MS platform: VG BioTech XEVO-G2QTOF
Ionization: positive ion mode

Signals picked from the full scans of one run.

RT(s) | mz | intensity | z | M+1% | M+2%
212 | 215.073 | 3.0e2 | - | - | -
212 | 392.075 | 3.0e2 | - | - | -
212 | 130.969 | 3.0e2 | - | - | -
213 | 352.105 | 3.0e2 | - | - | -
213 | 135.118 | 4.7e2 | - | - | -
213 | 440.110 | 4.5e2 | - | - | -
213 | 371.203 | 3.6e2 | 1 | 19 | -
213 | 163.113 | 4.9e2 | - | - | -
213 | 161.132 | 4.2e2 | - | - | -
213 | 165.128 | 2.7e2 | - | - | -
214 | 440.116 | 5.1e2 | - | - | -
214 | 225.074 | 3.4e2 | - | - | -
214 | 210.158 | 2.8e2 | - | - | -
214 | 111.022 | 5.7e2 | - | - | -
214 | 123.080 | 3.1e2 | - | - | -
214 | 163.109 | 6.4e2 | - | - | -
214 | 182.986 | 3.2e2 | - | - | -
214 | 189.128 | 6.3e2 | - | - | -
214 | 186.956 | 6.5e2 | - | - | -
214 | 191.037 | 2.6e2 | - | - | -
215 | 237.073 | 5.0e2 | - | - | -
215 | 189.124 | 3.9e2 | - | - | -
215 | 171.148 | 2.7e2 | - | - | -
215 | 111.021 | 5.5e2 | - | - | -
215 | 112.018 | 3.4e2 | - | - | -
215 | 158.004 | 3.0e2 | - | - | -
215 | 149.095 | 3.1e2 | - | - | -
215 | 141.958 | 4.0e2 | - | - | -
216 | 128.952 | 3.0e2 | - | - | -
216 | 197.118 | 3.4e2 | - | - | -
217 | 355.121 | 4.6e2 | - | - | -
218 | 359.170 | 3.3e2 | - | - | -
218 | 705.230 | 2.8e2 | - | - | -
218 | 705.214 | 6.0e2 | - | - | -
219 | 353.110 | 2.9e2 | - | - | -
219 | 335.160 | 5.6e2 | - | - | -
219 | 705.203 | 5.2e2 | - | - | -
219 | 130.050 | 2.8e2 | - | - | -
220 | 191.144 | 4.5e2 | - | - | -
220 | 182.987 | 2.7e2 | - | - | -
220 | 325.056 | 3.9e2 | - | - | -
220 | 175.150 | 4.1e2 | - | - | -
220 | 335.167 | 3.1e2 | - | - | -
220 | 113.963 | 2.7e2 | - | - | -
220 | 705.220 | 2.8e2 | - | - | -
220 | 173.131 | 2.6e2 | - | - | -
221 | 227.166 | 2.8e2 | - | - | -
221 | 141.959 | 3.3e2 | - | - | -
221 | 173.099 | 3.8e2 | - | - | -
221 | 182.984 | 3.0e2 | - | - | -
222 | 158.004 | 4.1e2 | - | - | -
222 | 200.094 | 4.0e2 | 1 | 19 | -
222 | 353.171 | 2.7e2 | - | - | -
223 | 225.148 | 3.9e2 | - | - | -
224 | 207.069 | 4.3e2 | - | - | -
224 | 113.962 | 3.4e2 | - | - | -
224 | 158.001 | 3.1e2 | - | - | -
224 | 209.155 | 2.8e2 | - | - | -
224 | 207.139 | 3.2e2 | - | - | -
225 | 127.037 | 3.6e2 | - | - | -
225 | 111.019 | 4.5e2 | - | - | -
225 | 361.092 | 5.4e2 | - | - | -
226 | 417.070 | 2.9e2 | - | - | -
226 | 231.053 | 5.0e2 | - | - | -
226 | 172.096 | 4.3e2 | - | - | -
226 | 141.960 | 3.9e2 | - | - | -
226 | 159.045 | 3.4e2 | - | - | -
226 | 444.302 | 3.0e2 | - | - | -
226 | 231.049 | 5.0e2 | - | - | -
226 | 353.173 | 4.2e2 | - | - | -
226 | 112.019 | 3.3e2 | - | - | -
226 | 128.951 | 3.2e2 | - | - | -
226 | 361.101 | 3.3e2 | - | - | -
227 | 127.039 | 6.4e2 | - | - | -
227 | 141.958 | 3.9e2 | - | - | -
227 | 575.170 | 3.3e2 | - | - | -
227 | 154.991 | 3.7e2 | - | - | -
227 | 207.067 | 3.4e2 | - | - | -
227 | 172.100 | 2.9e2 | - | - | -
227 | 182.986 | 3.1e2 | - | - | -
228 | 361.088 | 3.5e2 | - | - | -
228 | 207.064 | 3.4e2 | - | - | -
228 | 158.007 | 2.6e2 | - | - | -
229 | 279.096 | 2.7e2 | - | - | -
229 | 113.964 | 2.6e2 | - | - | -
229 | 158.000 | 3.5e2 | - | - | -
229 | 182.989 | 3.1e2 | - | - | -
229 | 315.131 | 2.8e2 | - | - | -
230 | 182.985 | 3.7e2 | - | - | -
230 | 162.093 | 2.9e2 | - | - | -
230 | 162.097 | 5.0e2 | - | - | -
231 | 310.644 | 3.6e2 | - | - | -
231 | 207.071 | 2.7e2 | - | - | -
231 | 425.159 | 6.1e2 | - | - | -
231 | 800.347 | 3.5e2 | - | - | -
231 | 369.192 | 5.3e2 | - | - | -
231 | 279.094 | 3.0e2 | - | - | -
231 | 109.065 | 5.4e2 | - | - | -
232 | 207.066 | 3.8e2 | - | - | -
232 | 151.078 | 3.6e2 | - | - | -
